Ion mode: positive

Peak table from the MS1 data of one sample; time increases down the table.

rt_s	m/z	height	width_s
200	765.069	4.7e3	3
200	574.810	4.0e3	3
200	542.951	3.1e3	3
200	541.268	3.1e3	2
200	665.021	1.6e4	2
200	583.314	1.1e4	2
200	769.152	1.1e4	3
200	699.973	7.7e3	2
200	499.018	7.6e3	2
200	699.775	7.4e3	2
200	583.147	5.9e3	2
200	700.174	5.7e3	2
200	769.516	4.9e3	3
200	583.810	4.7e3	3
200	650.976	4.3e3	2
200	699.572	3.6e3	3
200	500.269	3.5e3	3
200	500.128	3.3e3	2
200	700.376	3.3e3	2
200	874.464	3.3e3	2
200	939.739	3.2e3	4
201	499.270	9.4e3	2
201	705.308	8.1e3	3
201	846.267	5.2e3	4
201	611.976	3.9e3	2
201	874.716	3.1e3	2
201	705.142	1.1e4	2
201	846.067	7.8e3	4
201	651.131	4.0e3	4
201	762.380	3.4e3	2
201	940.181	3.1e3	6
201	769.245	1.0e4	3
201	846.169	5.8e3	2
201	939.849	4.5e3	5
201	939.962	4.2e3	4
202	240.150	2.0e4	3
202	705.226	9.2e3	2
202	534.788	5.8e3	2
202	534.538	4.9e3	2
202	407.202	4.4e3	11
202	712.381	4.3e3	2
202	832.797	4.2e3	2
202	832.597	3.6e3	2
202	832.998	3.5e3	2
202	203.033	3.2e3	4
202	694.168	2.9e3	2
202	243.088	5.8e3	2
202	940.073	4.4e3	7
203	594.546	7.4e3	3
203	594.295	5.7e3	3
203	257.135	5.0e3	3
203	942.398	3.3e3	2
203	792.054	2.9e3	3
203	631.138	1.4e4	2
203	705.391	7.8e3	3
203	588.161	6.2e3	3
203	705.596	5.3e3	3
203	587.998	5.0e3	3
203	811.949	4.4e3	3
203	840.845	4.0e3	2
203	341.132	3.6e3	2
203	705.796	3.6e3	2
203	587.829	3.0e3	2
204	630.888	1.0e4	2
204	257.975	7.6e3	7
204	688.768	6.6e3	2
204	859.953	5.3e3	2
204	812.192	4.5e3	2
204	649.756	3.2e3	3
204	656.558	1.8e4	2
204	663.745	1.5e4	2
204	829.429	1.3e4	2
204	829.179	1.1e4	2
204	786.919	1.1e4	2
204	688.365	9.9e3	3
204	860.205	9.2e3	2
204	688.565	8.7e3	2
204	663.344	8.5e3	2
204	663.948	8.3e3	2
204	828.926	6.5e3	2
204	786.668	6.1e3	2
204	664.147	5.0e3	3
204	553.122	5.0e3	2
204	688.166	4.8e3	3
204	825.185	4.5e3	2
204	629.737	4.3e3	3
204	660.347	3.9e3	3
204	838.665	3.5e3	2
204	660.550	3.4e3	2
204	733.637	3.4e3	2
204	844.400	3.2e3	3
204	671.339	3.1e3	2
204	671.132	3.1e3	3
204	695.954	3.0e3	2
204	630.141	2.9e3	2
204	663.544	1.3e4	3
204	991.501	1.0e4	2
204	881.168	6.9e3	5
204	872.950	5.4e3	2
204	629.939	4.5e3	2
